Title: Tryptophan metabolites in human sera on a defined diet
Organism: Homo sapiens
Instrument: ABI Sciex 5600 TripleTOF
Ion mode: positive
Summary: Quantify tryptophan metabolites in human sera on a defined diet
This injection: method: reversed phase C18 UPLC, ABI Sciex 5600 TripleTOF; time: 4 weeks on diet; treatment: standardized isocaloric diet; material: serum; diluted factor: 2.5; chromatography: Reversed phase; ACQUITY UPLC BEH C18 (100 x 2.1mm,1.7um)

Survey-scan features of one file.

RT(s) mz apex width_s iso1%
644 239.261 8.8e1 16 -
644 255.236 8.5e1 21 -
646 339.215 1.3e2 18 -
646 351.343 1.1e2 30 -
646 271.293 1.0e2 32 -
646 270.307 1.0e2 46 -
646 339.305 7.9e1 18 -
646 263.190 6.6e1 21 -
649 153.105 2.8e2 9 -
649 107.093 2.4e2 9 -
649 143.119 1.5e2 7 -
653 321.202 1.4e2 34 -
653 138.989 5.2e1 14 -
656 308.253 6.0e2 18 -
656 267.186 2.9e2 9 -
656 309.250 1.9e2 11 -
656 195.120 1.5e2 14 -
656 251.207 1.1e2 23 -
656 123.127 6.1e1 34 -
656 278.203 6.0e1 9 -
658 373.263 3.6e2 14 -
658 407.335 2.9e2 9 -
658 329.232 2.6e2 37 -
658 367.338 2.1e2 14 -
658 382.268 2.0e2 18 -
658 365.233 1.8e2 34 -
658 195.156 1.2e2 74 -
658 251.189 1.1e2 39 -
660 279.187 4.6e2 21 -
660 237.134 3.6e2 14 -
660 302.244 3.5e2 11 -
660 294.274 3.3e2 44 -
660 305.192 2.2e2 41 -
660 117.969 2.0e2 30 -
660 127.050 1.3e2 21 -
660 328.284 1.2e2 28 -
660 183.118 1.2e2 18 -
660 360.255 1.0e2 16 -
660 214.204 8.7e1 34 -
662 227.151 2.8e2 14 -
662 404.282 2.3e2 9 -
662 194.138 1.4e2 39 -
662 209.137 1.2e2 28 -
662 291.187 1.0e2 34 -
662 56.968 1.0e2 67 -
662 144.077 1.0e2 21 -
662 409.229 9.7e1 21 -
662 123.065 8.6e1 21 -
662 111.090 8.5e1 21 -
662 145.967 8.2e1 25 -
662 110.069 6.8e1 32 -
665 117.944 6.0e2 14 -
665 373.315 5.0e2 14 -
665 98.969 5.0e2 14 -
665 293.204 4.3e2 14 -
665 217.127 4.3e2 44 -
665 195.932 4.0e2 25 -
665 300.177 4.0e2 28 -
665 238.204 3.7e2 9 -
665 136.074 3.6e2 11 -
665 115.973 3.6e2 32 -
665 299.173 3.2e2 46 -
665 124.097 3.1e2 30 -
665 153.141 3.1e2 9 -
665 220.134 2.8e2 37 -
665 118.096 2.8e2 28 -
665 118.132 2.8e2 16 -
665 145.942 2.8e2 21 -
665 220.203 2.6e2 9 -
665 113.972 2.6e2 28 -
665 173.095 2.5e2 34 -
665 100.965 2.3e2 11 -
665 135.128 2.0e2 7 -
665 181.138 1.9e2 9 -
665 336.166 1.9e2 55 -
665 122.974 1.9e2 9 -
665 143.972 1.8e2 30 -
665 351.214 1.7e2 11 -
665 221.137 1.7e2 64 -
665 99.976 1.7e2 34 -
665 367.214 1.6e2 23 -
665 110.970 1.6e2 16 -
665 371.276 1.4e2 14 -
665 279.150 1.4e2 16 -
665 235.120 1.4e2 14 -
665 395.375 1.3e2 69 -
665 104.017 1.2e2 18 -
665 346.292 1.2e2 21 -
665 129.080 1.1e2 32 -
665 182.982 1.0e2 14 -
665 140.106 9.9e1 18 -
665 225.281 9.1e1 46 -
665 84.051 9.0e1 28 -
665 138.991 8.9e1 23 -
665 98.992 8.8e1 23 -
665 123.108 8.8e1 14 -
665 129.064 8.5e1 21 -
665 121.111 8.2e1 18 -
665 102.021 6.1e1 18 -
665 109.074 5.4e1 21 -
